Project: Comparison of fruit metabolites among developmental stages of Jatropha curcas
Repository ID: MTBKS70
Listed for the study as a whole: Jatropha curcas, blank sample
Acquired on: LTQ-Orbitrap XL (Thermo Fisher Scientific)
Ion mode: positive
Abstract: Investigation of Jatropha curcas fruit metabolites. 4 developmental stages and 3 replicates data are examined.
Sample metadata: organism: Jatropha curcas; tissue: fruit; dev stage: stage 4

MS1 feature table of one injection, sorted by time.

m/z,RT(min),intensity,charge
266.124,6.13,4.4e5,1
185.045,6.16,5.8e5,1
221.066,6.16,4.0e5,1
325.113,6.18,1.9e7,1
219.027,6.18,6.8e6,1
180.087,6.18,1.5e6,1
289.092,6.18,1.5e6,1
205.090,6.18,1.1e6,-
203.053,6.18,6.8e5,1
271.081,6.18,3.9e5,-
145.050,6.21,2.5e6,-
385.092,6.21,1.6e6,1
277.032,6.21,5.5e5,1
204.090,6.21,4.2e5,-
290.076,6.21,4.2e5,2
204.087,6.24,3.8e7,1
810.416,6.24,1.8e6,2
153.076,6.24,1.4e6,1
249.037,6.24,5.8e5,1
117.055,6.24,5.1e5,-
204.091,6.26,4.0e5,-
176.092,6.32,1.1e6,1
146.081,6.32,1.1e6,1
461.150,6.32,7.1e5,1
499.106,6.32,5.5e5,1
191.103,6.32,5.5e5,1
102.091,6.35,2.8e6,-
129.066,6.35,2.5e6,1
117.102,6.35,5.3e5,-
100.076,6.35,3.8e5,-
118.086,6.38,8.7e5,-
365.106,6.38,6.4e5,1
293.064,6.38,4.4e5,-
381.080,6.41,7.9e6,1
129.066,6.41,1.7e6,1
723.196,6.41,1.5e6,1
255.108,6.41,9.0e5,1
174.076,6.41,8.4e5,-
1044.384,6.41,7.5e5,1
1065.313,6.41,5.0e5,1
272.134,6.41,4.6e5,1
343.124,6.43,2.5e6,1
685.240,6.43,6.3e5,1
505.177,6.43,4.7e5,1
325.113,6.47,1.1e7,1
360.150,6.47,8.6e6,1
174.076,6.47,3.1e6,1
145.050,6.47,2.0e6,-
289.092,6.47,1.3e6,1
388.182,6.47,8.9e5,1
543.133,6.47,8.2e5,1
522.203,6.47,8.2e5,1
160.097,6.47,5.9e5,-
487.166,6.47,5.1e5,1
342.140,6.47,4.8e5,1
276.119,6.47,3.8e5,1
121.123,6.50,1.9e6,-
702.267,6.52,1.4e6,1
116.071,6.52,1.3e6,1
238.092,6.52,1.0e6,1
162.076,6.52,4.1e5,-
160.097,6.55,5.8e6,1
145.050,6.55,1.8e6,-
547.145,6.55,3.9e5,1
153.076,6.58,1.5e6,1
322.150,6.58,5.1e5,1
367.082,6.58,4.4e5,1
205.118,6.61,1.6e6,1
315.129,6.61,1.4e6,1
353.085,6.61,7.0e5,1
332.155,6.61,4.2e5,1
102.091,6.64,2.7e6,-
153.076,6.64,1.9e6,1
138.055,6.64,1.0e6,-
103.112,6.64,7.6e5,-
187.108,6.64,3.8e5,-
428.037,6.67,6.9e5,1
263.016,6.70,3.6e6,1
139.058,6.70,5.2e5,-
189.039,6.70,5.1e5,-
207.050,6.70,3.9e5,-
137.081,6.70,3.9e5,-
146.045,6.73,4.8e5,-
247.043,6.73,4.4e5,1
138.055,6.76,3.0e7,1
176.092,6.76,5.5e5,-
138.055,6.79,3.2e7,1
242.087,6.79,1.9e6,1
275.103,6.79,8.3e5,1
224.077,6.79,6.4e5,1
263.087,6.82,6.8e5,1
162.113,6.85,4.8e5,-
138.055,6.88,7.9e6,-
175.108,6.88,1.9e6,1
238.038,6.88,1.3e6,1
102.091,6.91,2.7e6,-
121.122,6.91,2.3e6,-
193.071,6.94,1.3e6,1
249.037,6.94,8.2e5,1
103.112,6.94,8.0e5,-
158.003,6.94,5.8e5,-
147.065,6.94,5.1e5,-
255.098,6.94,4.4e5,1
228.108,6.94,3.9e5,-
206.102,7.00,4.2e5,-
163.060,7.03,8.3e5,-
219.027,7.03,5.7e5,-
117.055,7.03,4.2e5,-
355.082,7.03,4.1e5,1
102.091,7.07,2.8e6,-
121.122,7.07,2.5e6,-
146.045,7.07,1.2e6,1
330.140,7.13,5.8e5,1
475.166,7.16,1.4e6,1
662.214,7.16,8.1e5,1
492.192,7.16,7.9e5,1
664.117,7.16,6.8e5,-
513.122,7.16,5.3e5,1
256.082,7.19,2.7e6,1
332.562,7.19,1.5e6,-
174.076,7.19,1.2e6,-
340.124,7.19,1.0e6,1
192.050,7.19,1.0e6,-
232.118,7.19,9.5e5,-
263.087,7.19,8.1e5,-
173.056,7.19,7.9e5,-
177.040,7.19,7.5e5,-
265.092,7.19,7.2e5,-
348.071,7.19,6.8e5,-
148.097,7.19,4.8e5,-
607.208,7.19,4.4e5,1
725.235,7.19,4.3e5,-
300.129,7.19,3.8e5,-
160.097,7.22,5.6e6,1
238.092,7.22,2.0e6,1
322.150,7.22,4.3e5,-
189.051,7.22,4.2e5,-
118.086,7.25,5.7e6,1
351.014,7.25,4.9e5,1
344.134,7.25,4.7e5,-
219.134,7.25,4.3e5,-
540.613,7.28,7.2e5,3
146.093,7.28,6.1e5,-
1101.696,7.28,4.3e5,-
144.102,7.30,2.0e6,-
154.002,7.33,9.6e5,-
144.102,7.36,5.4e6,1
293.008,7.36,5.4e6,1
248.982,7.39,4.4e5,1
102.091,7.42,2.3e6,-
144.102,7.48,5.9e6,-
121.122,7.54,2.3e6,-
145.050,7.54,7.7e5,-
102.091,7.57,2.9e6,-
172.061,7.57,4.0e5,1
121.122,7.69,2.3e6,-
102.091,7.75,3.0e6,-
609.281,7.75,2.1e6,1
154.002,7.75,8.5e5,-
118.086,7.81,4.7e5,1
103.112,7.84,9.3e5,-
121.122,7.93,2.8e6,-
158.003,7.93,6.6e5,-
102.091,7.96,3.1e6,-
204.992,7.96,6.7e5,1
158.003,8.12,1.1e6,-
121.122,8.15,2.8e6,-
102.091,8.18,3.3e6,-
177.034,8.18,4.6e5,-
102.091,8.28,2.9e6,-
158.003,8.31,1.3e6,-
145.050,8.31,7.0e5,-
103.112,8.34,1.1e6,-
171.149,8.34,4.3e5,-
177.034,8.37,4.9e5,-
158.003,8.50,1.3e6,1
103.112,8.50,9.6e5,-
103.112,8.59,9.6e5,-
121.122,8.62,2.8e6,-
177.034,8.62,5.1e5,1
121.122,8.71,2.8e6,-
102.091,8.78,3.2e6,-
103.112,8.78,1.0e6,-
121.122,8.87,2.7e6,-
222.061,8.87,1.2e6,1
265.092,8.87,5.2e5,1
102.091,8.93,3.0e6,-
144.102,8.93,1.0e6,1
262.998,9.09,1.1e6,1
175.024,9.12,1.7e6,-
212.008,9.12,4.1e5,2
102.091,9.18,2.8e6,-
103.112,9.21,9.2e5,-
145.050,9.21,6.6e5,-
409.019,9.23,5.8e6,1
102.091,9.23,3.2e6,-
230.990,9.23,2.9e6,1
215.016,9.23,1.8e6,-
308.021,9.23,8.5e5,1
404.035,9.23,4.5e5,1
